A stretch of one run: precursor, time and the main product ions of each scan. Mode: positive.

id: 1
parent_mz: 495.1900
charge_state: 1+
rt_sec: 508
ms2:
- [439.1273, 1.00]
- [369.1817, 0.93]
- [495.1896, 0.73]
- [313.1194, 0.55]
- [181.0257, 0.33]
- [283.1089, 0.18]
- [329.1138, 0.16]
- [179.0463, 0.12]
- [195.0413, 0.10]
- [127.0154, 0.10]
- [211.0723, 0.10]
- [209.0572, 0.07]
- [227.0466, 0.06]
- [257.0563, 0.04]
- [383.0644, 0.03]
- [385.1787, 0.03]
- [239.0464, 0.03]
- [175.0147, 0.02]
- [147.1166, 0.02]
- [273.0498, 0.02]
- [339.1692, 0.02]

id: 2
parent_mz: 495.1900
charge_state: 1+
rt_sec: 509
ms2:
- [439.1171, 1.00]
- [369.1478, 0.15]
- [477.2993, 0.08]
- [385.1891, 0.04]
- [463.0285, 0.04]
- [486.8674, 0.03]
- [435.0600, 0.03]
- [410.1085, 0.03]
- [329.1383, 0.03]
- [313.0823, 0.02]

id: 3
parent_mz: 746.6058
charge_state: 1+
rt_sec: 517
ms2:
- [183.9620, 1.00]
- [605.5824, 0.39]
- [729.2843, 0.10]
- [728.2549, 0.09]
- [561.5669, 0.05]
- [339.2723, 0.03]
- [711.5139, 0.03]
- [702.2996, 0.03]
- [715.4558, 0.03]
- [184.9560, 0.02]
- [688.7576, 0.02]
- [385.0913, 0.02]
- [730.0872, 0.02]
- [661.1501, 0.02]
- [606.2860, 0.02]

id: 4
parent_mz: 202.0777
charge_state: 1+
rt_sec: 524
ms2:
- [199.0816, 1.00]
- [200.0648, 0.98]
- [185.0601, 0.97]
- [184.1394, 0.64]
- [142.0445, 0.58]
- [160.9118, 0.54]
- [160.1190, 0.34]
- [128.0794, 0.16]
- [141.1067, 0.10]
- [142.9931, 0.09]
- [198.1609, 0.07]
- [118.0914, 0.05]
- [86.0884, 0.05]

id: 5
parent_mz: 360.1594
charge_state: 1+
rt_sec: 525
ms2:
- [342.2938, 1.00]
- [343.2228, 0.41]
- [221.1849, 0.15]
- [317.0095, 0.15]
- [297.3470, 0.15]
- [303.1734, 0.14]
- [224.2680, 0.13]
- [200.0468, 0.12]
- [300.0649, 0.11]
- [324.2378, 0.10]
- [328.2794, 0.10]
- [318.9576, 0.09]
- [267.1756, 0.07]
- [117.0858, 0.07]
- [235.2618, 0.07]
- [254.2458, 0.06]
- [109.1149, 0.06]
- [185.1950, 0.06]
- [287.1201, 0.06]
- [298.1802, 0.06]
- [264.2640, 0.06]
- [237.2034, 0.05]
- [229.1674, 0.05]
- [313.3125, 0.05]
- [135.9947, 0.05]
- [332.1622, 0.05]
- [260.2665, 0.04]
- [261.1794, 0.04]
- [198.2336, 0.04]
- [278.2878, 0.04]
- [223.0494, 0.04]
- [160.0835, 0.04]
- [299.0652, 0.04]
- [240.0989, 0.04]
- [273.1103, 0.04]
- [302.0554, 0.03]

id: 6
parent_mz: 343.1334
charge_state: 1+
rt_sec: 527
ms2:
- [222.9892, 1.00]
- [104.9524, 0.33]
- [221.0138, 0.22]
- [325.0840, 0.05]
- [248.9865, 0.02]

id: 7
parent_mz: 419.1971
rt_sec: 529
ms2:
- [275.1271, 1.00]
- [127.0497, 0.46]
- [293.1425, 0.35]
- [401.1141, 0.23]
- [148.9916, 0.13]
- [402.0170, 0.10]
- [363.1822, 0.10]
- [359.1187, 0.07]
- [300.1806, 0.05]
- [297.2376, 0.04]
- [301.1855, 0.04]
- [299.2770, 0.04]
- [375.1822, 0.04]
- [388.2225, 0.04]
- [376.0077, 0.03]
- [261.0974, 0.03]
- [384.3386, 0.03]
- [410.4640, 0.03]
- [71.0851, 0.03]
- [373.8075, 0.03]
- [221.0874, 0.03]
- [357.1878, 0.03]
- [337.2195, 0.03]
- [387.2235, 0.02]
- [313.1604, 0.02]
- [356.2661, 0.02]
- [399.1045, 0.02]
- [167.0808, 0.02]
- [235.0587, 0.02]

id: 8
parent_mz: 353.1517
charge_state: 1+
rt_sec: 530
ms2:
- [353.1505, 1.00]
- [335.2303, 0.23]
- [233.1931, 0.07]
- [275.1671, 0.03]
- [317.3209, 0.03]
- [231.1787, 0.03]
- [241.1782, 0.02]
- [293.1454, 0.02]
- [307.2700, 0.02]
- [250.1229, 0.02]
- [312.1543, 0.02]
- [133.0197, 0.02]
- [191.1182, 0.02]
- [283.2031, 0.02]
- [325.1849, 0.01]
- [336.2470, 0.01]
- [275.7895, 0.01]
- [257.1672, 0.01]
- [207.1746, 0.01]
- [282.0744, 0.01]
- [204.9242, 0.01]
- [295.0835, 0.01]
- [209.1478, 0.01]
- [258.1835, 0.01]
- [235.2882, 0.01]
- [279.3193, 0.01]
- [218.1970, 0.01]
- [166.1107, 0.01]
- [225.0497, 0.01]
- [321.4004, 0.01]
- [124.0795, 0.01]
- [232.0916, 0.01]
- [155.0942, 0.01]
- [254.1094, 0.01]
- [130.0380, 0.01]
- [271.2316, 0.01]

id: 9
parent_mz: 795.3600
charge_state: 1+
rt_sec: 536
ms2:
- [409.1793, 1.00]
- [697.6619, 0.15]
- [777.3735, 0.11]
- [733.6656, 0.10]
- [766.9978, 0.04]
- [735.4716, 0.04]
- [737.8597, 0.03]
- [479.4114, 0.03]
- [607.4674, 0.03]
- [609.1935, 0.03]
- [751.4940, 0.03]
- [415.4413, 0.02]
- [778.2222, 0.02]
- [708.3136, 0.02]
- [688.2908, 0.02]
- [764.6526, 0.02]
- [736.6215, 0.02]
- [667.9967, 0.02]
- [409.8522, 0.02]
- [491.2006, 0.02]

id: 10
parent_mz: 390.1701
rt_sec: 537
ms2:
- [372.0493, 1.00]
- [334.0386, 0.33]
- [373.1079, 0.31]
- [333.2600, 0.23]
- [330.2710, 0.16]
- [325.1712, 0.16]
- [361.9329, 0.13]
- [221.1606, 0.13]
- [345.3228, 0.12]
- [312.2332, 0.11]
- [241.1307, 0.09]
- [353.7834, 0.08]
- [326.1171, 0.07]
- [299.1652, 0.06]
- [260.0892, 0.06]
- [332.1978, 0.06]
- [331.0889, 0.06]
- [348.1786, 0.05]
- [311.2343, 0.05]
- [346.1461, 0.05]
- [328.2408, 0.05]
- [388.1873, 0.05]
- [380.9879, 0.05]
- [326.9050, 0.04]
- [344.1653, 0.04]
- [290.0266, 0.04]
- [346.9073, 0.04]
- [222.9836, 0.04]
- [335.9892, 0.04]
- [349.0302, 0.04]
- [222.1665, 0.03]
- [228.2649, 0.03]
- [304.9240, 0.03]
- [225.0371, 0.03]
- [276.2308, 0.03]
- [256.1377, 0.03]

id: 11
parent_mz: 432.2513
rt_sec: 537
ms2:
- [98.9841, 1.00]
- [331.1297, 0.51]
- [387.1921, 0.50]
- [210.9497, 0.24]
- [208.9526, 0.21]
- [320.9187, 0.04]
- [209.9556, 0.03]
- [212.9469, 0.03]

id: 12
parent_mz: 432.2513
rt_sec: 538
ms2:
- [387.1636, 1.00]
- [320.9881, 0.72]
- [321.8710, 0.39]
- [322.9039, 0.34]
- [318.9764, 0.23]
- [319.8831, 0.18]
- [415.2836, 0.18]
- [414.3900, 0.14]
- [208.9706, 0.08]
- [387.9122, 0.06]
- [377.1819, 0.05]
- [210.9773, 0.05]
- [279.2197, 0.04]
- [209.9279, 0.03]
- [343.3040, 0.03]
- [372.1169, 0.02]
- [395.9692, 0.02]
- [344.0703, 0.02]
- [310.2434, 0.02]
- [173.0471, 0.02]

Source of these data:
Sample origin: Homo sapiens
Acquired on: LTQ Orbitrap Velos
Preparation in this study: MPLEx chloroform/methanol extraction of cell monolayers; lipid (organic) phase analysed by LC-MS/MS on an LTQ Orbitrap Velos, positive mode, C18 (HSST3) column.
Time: 0 h
Treatment: mock infection
Strain: Calu-3
Extract: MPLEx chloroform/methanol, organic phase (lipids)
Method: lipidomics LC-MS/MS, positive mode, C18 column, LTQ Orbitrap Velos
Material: cultured lung cells, lipid extract
Study: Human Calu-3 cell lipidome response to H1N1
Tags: omics, lipidomics, H7N9
